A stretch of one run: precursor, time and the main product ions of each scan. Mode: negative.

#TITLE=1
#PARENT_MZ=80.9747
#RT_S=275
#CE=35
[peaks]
54.6165; 100,
60.6543; 84,
72.3133; 93,
74.1874; 83,
75.2497; 96,
78.4272; 94
//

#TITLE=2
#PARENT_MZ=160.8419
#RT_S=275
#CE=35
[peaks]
67.9066; 24,
92.0042; 22,
104.9858; 26,
160.8416; 100
//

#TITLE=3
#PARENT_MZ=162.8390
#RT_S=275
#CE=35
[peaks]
58.8608; 36,
61.9879; 71,
93.5848; 35,
120.4128; 32,
136.9562; 35,
137.4603; 38,
162.8388; 100
//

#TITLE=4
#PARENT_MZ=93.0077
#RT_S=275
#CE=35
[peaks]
51.9929; 100,
56.9933; 99,
60.9191; 98
//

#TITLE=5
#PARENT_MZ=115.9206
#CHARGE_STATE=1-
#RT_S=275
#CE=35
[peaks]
65.0300; 56,
70.8812; 68,
81.0734; 50,
99.9254; 100,
115.9203; 85
//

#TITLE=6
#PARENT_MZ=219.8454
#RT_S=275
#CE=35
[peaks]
142.9528; 95,
210.0503; 82,
215.9379; 100,
219.8447; 92
//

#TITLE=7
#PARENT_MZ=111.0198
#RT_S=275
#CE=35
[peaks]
53.5071; 81,
56.7220; 96,
70.8732; 80,
81.0317; 76,
89.2039; 100,
109.0954; 72
//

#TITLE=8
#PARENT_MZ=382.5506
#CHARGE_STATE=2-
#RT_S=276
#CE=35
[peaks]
57.2052; 11,
66.7874; 12,
69.9259; 14,
75.4354; 11,
76.4182; 10,
78.9587; 100,
90.6699; 11,
96.9690; 14,
101.5935; 10,
103.1573; 11,
112.4134; 13,
118.3617; 11,
134.0467; 52,
149.9878; 11,
150.0161; 14,
158.9247; 13,
166.0477; 12,
396.8136; 12,
421.4670; 13,
686.1420; 16,
706.9246; 14
//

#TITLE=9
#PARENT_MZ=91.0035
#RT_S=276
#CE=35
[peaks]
50.2553; 100,
66.0850; 86,
66.0945; 84,
69.8223; 93,
72.1776; 98,
83.5579; 87,
84.3359; 96
//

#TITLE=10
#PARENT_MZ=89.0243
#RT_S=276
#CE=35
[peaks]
59.0135; 14,
77.0063; 15,
84.9168; 16,
89.0240; 100
//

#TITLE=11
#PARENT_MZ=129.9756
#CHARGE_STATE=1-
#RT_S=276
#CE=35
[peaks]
61.9880; 100
//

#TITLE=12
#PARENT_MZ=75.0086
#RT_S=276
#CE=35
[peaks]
52.7778; 14,
75.0084; 100
//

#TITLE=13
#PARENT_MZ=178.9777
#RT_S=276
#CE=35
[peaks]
78.0657; 12,
90.9978; 91,
127.1605; 18,
134.9876; 100,
138.0282; 14
//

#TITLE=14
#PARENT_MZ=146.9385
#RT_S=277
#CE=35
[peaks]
61.9880; 100
//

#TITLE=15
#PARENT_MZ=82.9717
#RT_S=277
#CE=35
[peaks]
60.2691; 100,
64.9923; 87,
66.3986; 84,
72.7444; 92
//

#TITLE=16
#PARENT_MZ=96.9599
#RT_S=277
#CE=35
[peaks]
50.9385; 6,
73.8780; 7,
78.9587; 80,
79.9570; 46,
96.9597; 100
//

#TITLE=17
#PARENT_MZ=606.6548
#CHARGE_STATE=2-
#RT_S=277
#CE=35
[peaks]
53.3481; 12,
53.5070; 13,
65.2474; 12,
78.9587; 57,
96.9691; 13,
111.0194; 12,
122.5326; 15,
158.9248; 25,
167.9618; 12,
272.9568; 33,
378.9120; 14,
384.9832; 16,
402.9944; 39,
424.9754; 20,
606.6543; 100,
618.5223; 13,
697.1528; 15,
810.3106; 18,
810.7316; 13,
1073.1337; 13,
1164.8967; 13,
1198.5483; 12
//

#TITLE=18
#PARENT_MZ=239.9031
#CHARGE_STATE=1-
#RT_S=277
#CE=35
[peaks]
149.9907; 88,
149.9979; 100,
150.0188; 83,
186.1922; 62,
190.0795; 71
//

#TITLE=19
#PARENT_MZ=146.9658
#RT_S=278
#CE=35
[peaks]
61.9880; 100
//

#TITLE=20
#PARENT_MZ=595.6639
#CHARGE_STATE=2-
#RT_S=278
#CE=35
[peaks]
78.9587; 32,
88.0398; 2,
96.9692; 6,
111.0196; 9,
127.0509; 2,
158.9249; 22,
176.9354; 4,
181.0975; 2,
207.0769; 2,
272.9567; 11,
305.0175; 6,
323.0282; 8,
384.9840; 12,
402.9946; 24,
403.9971; 3,
442.1944; 8,
586.6587; 6,
595.6629; 100,
603.2623; 10,
604.2648; 3,
788.3311; 10,
789.3313; 3
//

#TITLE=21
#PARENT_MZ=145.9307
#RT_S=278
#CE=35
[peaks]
51.6036; 29,
56.2075; 26,
61.9879; 100,
67.5554; 26,
74.7120; 29,
78.3576; 33,
90.6934; 30,
95.1299; 30,
101.9333; 41,
113.8061; 27,
119.7890; 30
//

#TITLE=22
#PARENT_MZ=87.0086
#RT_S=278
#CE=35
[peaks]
54.8621; 82,
55.8158; 91,
57.1626; 95,
71.4324; 87,
75.3119; 100,
77.2954; 88,
81.7608; 83,
84.6423; 85
//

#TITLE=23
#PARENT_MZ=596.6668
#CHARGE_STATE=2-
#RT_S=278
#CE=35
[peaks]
78.9587; 95,
88.0398; 8,
96.9690; 20,
111.0194; 14,
127.0508; 9,
158.9249; 57,
176.9352; 10,
272.9566; 28,
305.0176; 13,
306.0206; 7,
323.0276; 17,
384.9831; 29,
385.9865; 7,
402.9944; 52,
403.9986; 15,
442.1942; 18,
587.1595; 8,
596.6653; 100,
603.2631; 15,
604.2655; 12,
788.3303; 13,
789.3338; 12
//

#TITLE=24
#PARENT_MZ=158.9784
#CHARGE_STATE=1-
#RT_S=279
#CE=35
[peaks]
68.9953; 22,
97.0652; 13,
102.9884; 100,
109.9952; 14,
130.9831; 70
//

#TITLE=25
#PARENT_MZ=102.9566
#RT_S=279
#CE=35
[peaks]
76.3036; 89,
77.4007; 96,
84.4247; 89,
87.4556; 92,
92.4399; 100
//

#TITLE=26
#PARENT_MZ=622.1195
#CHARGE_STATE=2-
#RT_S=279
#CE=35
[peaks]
110.8767; 47,
116.0108; 51,
129.9754; 46,
175.0495; 38,
175.0605; 43,
238.0532; 43,
256.9654; 47,
258.1882; 43,
338.4955; 44,
402.9940; 100,
414.1128; 52,
456.9135; 69,
671.9459; 49,
828.8287; 54,
887.2375; 52,
894.6146; 47
//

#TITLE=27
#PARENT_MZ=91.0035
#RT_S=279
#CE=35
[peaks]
52.1709; 82,
56.5627; 82,
56.6050; 95,
60.2411; 81,
61.3288; 100,
72.1437; 90,
82.1441; 84
//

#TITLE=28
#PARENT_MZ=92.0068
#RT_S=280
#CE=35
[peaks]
54.2507; 90,
59.8485; 95,
61.7494; 100,
65.2482; 96,
68.7217; 82
//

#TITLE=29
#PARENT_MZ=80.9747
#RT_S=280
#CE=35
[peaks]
53.3851; 91,
66.9832; 93,
73.3010; 100
//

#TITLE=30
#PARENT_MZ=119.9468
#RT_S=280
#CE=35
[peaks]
61.9880; 100,
63.7031; 8,
83.5777; 7,
84.5234; 7
//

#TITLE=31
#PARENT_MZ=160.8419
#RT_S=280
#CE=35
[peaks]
64.0455; 36,
138.8704; 28,
155.0422; 30,
160.8418; 100
//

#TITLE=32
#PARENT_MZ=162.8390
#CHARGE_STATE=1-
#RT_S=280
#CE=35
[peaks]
61.9879; 40,
79.0220; 31,
95.8847; 31,
97.0342; 32,
118.9920; 47,
162.8385; 100
//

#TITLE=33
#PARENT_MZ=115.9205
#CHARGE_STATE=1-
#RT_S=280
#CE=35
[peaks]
52.9493; 70,
98.0242; 79,
99.9254; 100,
111.1017; 66,
115.9204; 82
//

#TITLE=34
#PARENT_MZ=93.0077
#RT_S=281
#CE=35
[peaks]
50.0201; 93,
66.6241; 100
//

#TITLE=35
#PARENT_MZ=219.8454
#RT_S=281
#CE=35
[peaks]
129.8669; 100,
134.8930; 86,
151.9924; 80,
161.1986; 84,
190.1037; 65
//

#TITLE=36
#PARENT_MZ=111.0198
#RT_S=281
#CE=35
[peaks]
57.0340; 95,
60.5714; 85,
68.6081; 94,
73.4319; 100,
87.5865; 92,
108.8455; 98
//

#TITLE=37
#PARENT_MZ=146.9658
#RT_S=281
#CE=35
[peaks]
61.9880; 100
//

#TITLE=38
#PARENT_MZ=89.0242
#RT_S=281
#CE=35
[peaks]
69.7791; 15,
75.9059; 13,
81.2333; 13,
86.0899; 15,
89.0240; 100
//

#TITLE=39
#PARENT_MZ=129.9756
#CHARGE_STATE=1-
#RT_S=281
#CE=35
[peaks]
61.9880; 100
//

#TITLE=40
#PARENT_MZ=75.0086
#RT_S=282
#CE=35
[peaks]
57.1184; 18,
60.1927; 15,
61.5097; 16,
64.2895; 17,
66.8760; 14,
70.1774; 16,
75.0084; 100
//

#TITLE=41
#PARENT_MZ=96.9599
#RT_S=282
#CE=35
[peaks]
60.2705; 6,
78.9587; 76,
79.9570; 49,
87.4472; 6,
96.9597; 100
//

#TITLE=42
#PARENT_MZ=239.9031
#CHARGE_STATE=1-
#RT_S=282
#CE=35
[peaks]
53.0628; 86,
58.4862; 78,
59.1161; 68,
73.2754; 88,
83.1280; 90,
99.8205; 83,
113.7084; 84,
119.8923; 89,
128.5328; 95,
145.2068; 100
//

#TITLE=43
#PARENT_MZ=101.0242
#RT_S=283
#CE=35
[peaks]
51.2906; 100,
53.2727; 82,
54.2986; 89,
54.5358; 85,
56.4027; 91,
56.4371; 86,
57.0341; 82,
63.5614; 95,
64.0162; 87,
66.7379; 93,
78.2422; 91
//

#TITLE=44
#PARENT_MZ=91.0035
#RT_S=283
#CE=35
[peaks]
60.5247; 80,
68.1799; 90,
70.5821; 89,
81.3727; 100
//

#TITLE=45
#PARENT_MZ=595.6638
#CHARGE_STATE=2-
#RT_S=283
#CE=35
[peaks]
78.9587; 35,
96.9690; 5,
111.0196; 10,
128.0347; 2,
158.9251; 18,
176.9354; 4,
211.0008; 2,
272.9568; 14,
305.0174; 6,
323.0293; 8,
343.9924; 2,
384.9843; 13,
402.9946; 25,
403.9983; 2,
442.1950; 9,
460.2040; 2,
586.6581; 4,
595.6630; 100,
603.2618; 9,
604.2656; 2,
788.3304; 10,
789.3358; 2
//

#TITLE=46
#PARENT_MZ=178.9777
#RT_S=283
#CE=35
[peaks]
90.9978; 91,
95.9617; 19,
122.9582; 18,
134.9875; 100
//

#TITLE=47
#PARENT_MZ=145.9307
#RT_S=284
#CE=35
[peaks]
61.9880; 100,
103.5522; 22,
126.4712; 17,
129.0774; 23
//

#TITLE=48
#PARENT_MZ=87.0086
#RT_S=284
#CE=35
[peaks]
56.3853; 100,
59.4872; 84,
73.3395; 97,
78.2930; 93,
84.4104; 87
//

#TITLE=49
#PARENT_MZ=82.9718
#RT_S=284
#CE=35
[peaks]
56.4883; 94,
64.6934; 100
//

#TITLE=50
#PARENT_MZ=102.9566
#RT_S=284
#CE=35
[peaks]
56.9553; 100,
59.4315; 99,
61.6498; 80,
66.6586; 93,
66.7077; 100,
81.7557; 81
//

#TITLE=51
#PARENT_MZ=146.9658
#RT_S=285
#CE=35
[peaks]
61.9881; 100
//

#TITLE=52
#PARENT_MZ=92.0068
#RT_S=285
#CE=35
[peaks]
61.3210; 100,
72.2262; 98,
78.9648; 95,
83.5295; 89
//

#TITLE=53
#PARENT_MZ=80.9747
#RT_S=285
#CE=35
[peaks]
51.5325; 91,
57.0385; 89,
67.5178; 98,
69.5481; 86,
78.1429; 100
//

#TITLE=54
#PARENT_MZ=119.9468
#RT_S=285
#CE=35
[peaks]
51.2484; 8,
58.4219; 7,
61.9880; 100,
72.2111; 8,
74.7721; 9,
92.5321; 8,
93.4416; 8,
98.9221; 7,
106.1896; 9,
112.2575; 9
//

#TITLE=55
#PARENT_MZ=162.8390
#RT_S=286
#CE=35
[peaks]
50.0709; 44,
67.0379; 41,
82.0607; 39,
96.1311; 48,
98.8979; 64,
105.0560; 54,
118.9921; 96,
132.9124; 41,
139.8881; 42,
145.9626; 44,
162.8383; 100
//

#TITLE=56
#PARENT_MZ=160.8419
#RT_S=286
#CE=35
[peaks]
50.5441; 29,
53.4536; 29,
57.1783; 31,
66.4217; 33,
66.6663; 29,
74.7829; 29,
78.6936; 30,
117.8000; 33,
132.9806; 42,
140.7541; 31,
160.8416; 100
//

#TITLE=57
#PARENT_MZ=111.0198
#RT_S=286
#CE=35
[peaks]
78.9584; 56,
94.9152; 40,
95.0255; 53,
111.0195; 100
//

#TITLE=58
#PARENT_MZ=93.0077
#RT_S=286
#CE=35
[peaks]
52.5269; 87,
59.8472; 80,
61.8261; 92,
64.5233; 82,
81.9298; 100,
83.6465; 80,
90.4912; 85
//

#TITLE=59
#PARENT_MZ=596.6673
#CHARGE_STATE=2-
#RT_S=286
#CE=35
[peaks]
66.9417; 8,
69.8480; 8,
78.9587; 72,
96.9690; 15,
111.0195; 15,
157.5648; 9,
158.9182; 8,
158.9247; 47,
272.9564; 25,
305.0180; 10,
323.0294; 13,
384.9832; 15,
402.9937; 45,
403.9985; 10,
566.0000; 8,
587.1592; 8,
587.6564; 10,
596.6666; 100,
603.2574; 8,
604.2646; 9,
789.3364; 19,
980.2607; 8
//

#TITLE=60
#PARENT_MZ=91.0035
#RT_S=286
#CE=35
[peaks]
51.6512; 100,
56.4341; 85
//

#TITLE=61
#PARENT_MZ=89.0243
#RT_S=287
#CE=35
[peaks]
52.5643; 15,
54.7493; 15,
55.6564; 13,
57.3010; 16,
57.5723; 14,
57.6687; 14,
80.8971; 14,
89.0241; 100
//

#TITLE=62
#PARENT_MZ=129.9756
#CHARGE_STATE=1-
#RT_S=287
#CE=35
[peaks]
61.9880; 100
//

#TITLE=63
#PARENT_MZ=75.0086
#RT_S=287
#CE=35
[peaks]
52.4275; 15,
57.6680; 18,
58.0856; 17,
60.4454; 16,
61.1768; 15,
61.5058; 14,
64.4519; 15,
64.8520; 14,
72.8820; 15,
75.0085; 100
//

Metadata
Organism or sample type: Vibrio cholerae
Instrument: Thermo Fusion Orbitrap
Study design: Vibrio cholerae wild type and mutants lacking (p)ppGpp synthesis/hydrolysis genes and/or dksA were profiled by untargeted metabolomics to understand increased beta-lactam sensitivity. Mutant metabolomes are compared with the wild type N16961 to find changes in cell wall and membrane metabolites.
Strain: N16961 background
Material: bacterial cells
Method: rp neg
This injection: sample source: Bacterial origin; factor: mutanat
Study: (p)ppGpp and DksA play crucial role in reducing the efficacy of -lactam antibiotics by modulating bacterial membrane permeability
